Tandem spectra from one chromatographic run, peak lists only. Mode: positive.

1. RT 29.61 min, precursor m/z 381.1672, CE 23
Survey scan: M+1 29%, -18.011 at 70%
strong (>30%): 381.1671
medium (5-30%): 180.9746 228.9631 229.9511 354.9079
weak (<5%): 251.9526

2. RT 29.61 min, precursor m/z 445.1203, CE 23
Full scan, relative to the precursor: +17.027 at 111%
strong (>30%): 228.9659
medium (5-30%): 52.6663 89.2296 168.4275 204.0283 359.0275

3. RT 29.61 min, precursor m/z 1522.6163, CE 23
strong (>30%): 162.6392 168.3962 172.6052 202.0892 390.3597 504.3144 633.5862

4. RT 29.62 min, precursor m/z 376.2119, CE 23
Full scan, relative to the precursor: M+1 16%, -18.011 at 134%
strong (>30%): 78.0085 132.8795 202.0892 228.9680
medium (5-30%): 100.8878 186.9182 200.8776 210.0711 293.9903

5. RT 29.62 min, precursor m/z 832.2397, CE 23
strong (>30%): 355.0697
medium (5-30%): 107.9671 202.0892 211.1615 221.0847 228.9688 239.0945 281.0520 295.1028 299.0620 329.2954 415.0377 473.5520 632.2019

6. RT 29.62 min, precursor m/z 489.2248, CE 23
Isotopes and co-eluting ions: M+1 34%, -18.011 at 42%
strong (>30%): 489.2248
medium (5-30%): 228.9682 262.1119
weak (<5%): 72.9047 99.1226 253.8377

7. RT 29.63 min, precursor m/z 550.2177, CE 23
strong (>30%): 113.0778 133.0268 183.0473 223.9927 228.9669 277.8382

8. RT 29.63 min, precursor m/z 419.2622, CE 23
strong (>30%): 203.0850
medium (5-30%): 88.9780 105.9241 124.9708 138.9704 139.1770 166.8880 166.8974

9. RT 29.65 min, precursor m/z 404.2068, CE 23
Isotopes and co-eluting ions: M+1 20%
strong (>30%): 88.9782 148.8573 228.9598 228.9747 241.8942 355.6947 398.0384

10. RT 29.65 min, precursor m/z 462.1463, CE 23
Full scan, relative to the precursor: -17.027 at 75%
strong (>30%): 56.8852 74.8482 94.2676 169.5034 182.9953 202.0659 228.9635 253.6354

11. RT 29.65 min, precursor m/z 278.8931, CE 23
strong (>30%): 245.9810 255.7107

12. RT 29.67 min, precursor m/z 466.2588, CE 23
strong (>30%): 203.0854 228.9615
medium (5-30%): 51.9053 71.0155 163.0312 280.8191

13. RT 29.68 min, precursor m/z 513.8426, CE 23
strong (>30%): 202.0778 228.9701
medium (5-30%): 57.9428 110.1138 228.9571 265.7846 302.1965 307.2505 398.1227 423.8642 496.4326

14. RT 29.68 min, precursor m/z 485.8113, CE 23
strong (>30%): 202.0779
medium (5-30%): 89.0715 106.0030 108.0282 163.0486 228.9643 393.6964

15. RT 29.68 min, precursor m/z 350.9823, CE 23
strong (>30%): 90.9767 202.0778 282.9048
medium (5-30%): 74.0602 153.9578 203.0842 286.6964

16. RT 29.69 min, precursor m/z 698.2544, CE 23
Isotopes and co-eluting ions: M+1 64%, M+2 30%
strong (>30%): 202.0780
medium (5-30%): 88.9783 138.0489 176.0493 210.1592 228.9615 228.9729 239.0953 336.8644 344.1337 360.0992 369.1241

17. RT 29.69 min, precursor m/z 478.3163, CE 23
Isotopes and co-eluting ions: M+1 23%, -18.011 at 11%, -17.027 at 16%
strong (>30%): 202.0776
medium (5-30%): 108.8740 166.0702 171.9058 171.9152

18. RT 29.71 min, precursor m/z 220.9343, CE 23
strong (>30%): 90.9767 202.0775
medium (5-30%): 110.9080 111.0485 165.0555 193.1222 203.0857

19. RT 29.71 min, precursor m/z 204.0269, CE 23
strong (>30%): 202.0776 204.0270
medium (5-30%): 48.9378 56.9760 88.9784 109.8981 111.0003 189.0002

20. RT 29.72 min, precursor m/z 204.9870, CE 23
strong (>30%): 204.9869
medium (5-30%): 65.0836 79.9093 88.9782

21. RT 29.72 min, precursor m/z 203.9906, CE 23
strong (>30%): 203.9908
medium (5-30%): 50.0637 53.0649 99.8907 124.8462 135.1495

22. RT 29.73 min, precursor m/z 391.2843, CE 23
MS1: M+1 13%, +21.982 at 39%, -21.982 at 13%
strong (>30%): 97.9355 104.0649 157.1564 278.0742

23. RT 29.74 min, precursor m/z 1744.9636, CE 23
strong (>30%): 191.7492 228.9684 340.6145 653.7907 700.2018 839.4208 1004.9954 1371.7471
medium (5-30%): 165.6887 260.3456 324.9069

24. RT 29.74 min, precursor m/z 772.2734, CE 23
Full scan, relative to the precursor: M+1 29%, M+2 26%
strong (>30%): 80.9479 200.7821 276.8953 468.1687

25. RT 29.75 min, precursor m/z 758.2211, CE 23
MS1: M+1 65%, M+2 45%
strong (>30%): 281.0506 299.0616 355.0697 359.0287 415.0364 429.0887 503.1074
medium (5-30%): 149.0449 221.0846 225.0423 239.0954 295.1042 341.0190 429.1199

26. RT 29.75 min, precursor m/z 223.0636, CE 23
strong (>30%): 223.0637
medium (5-30%): 201.0690

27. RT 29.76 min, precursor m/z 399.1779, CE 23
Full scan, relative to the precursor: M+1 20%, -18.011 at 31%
strong (>30%): 399.1776
weak (<5%): 59.4967 60.2151 66.2485 66.2631 75.0443 93.5778 154.4612 199.6164 211.5525 250.7252 322.5791

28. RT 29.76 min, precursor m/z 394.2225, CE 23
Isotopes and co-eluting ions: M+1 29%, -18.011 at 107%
strong (>30%): 137.8253 228.9650 290.0723 368.7817

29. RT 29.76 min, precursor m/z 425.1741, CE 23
strong (>30%): 228.9571 228.9720 407.9193 425.1754
medium (5-30%): 85.8896 373.9626

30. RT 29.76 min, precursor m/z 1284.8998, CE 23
strong (>30%): 144.0282 202.0893 260.0060 304.1042 393.7166 451.3175 605.7012 616.0999 1117.9973

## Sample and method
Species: Homo sapiens
Instrument: Thermo Orbitrap Exploris 240
Sample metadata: strain: HFF-hTERT fibroblasts; treatment: mock infection; time: 48 hours post infection; material: cultured fibroblast cells; chromatography: Reversed phase; Phenomenex Kinetex C18 (100 x 2.1mm,2.6um)
Data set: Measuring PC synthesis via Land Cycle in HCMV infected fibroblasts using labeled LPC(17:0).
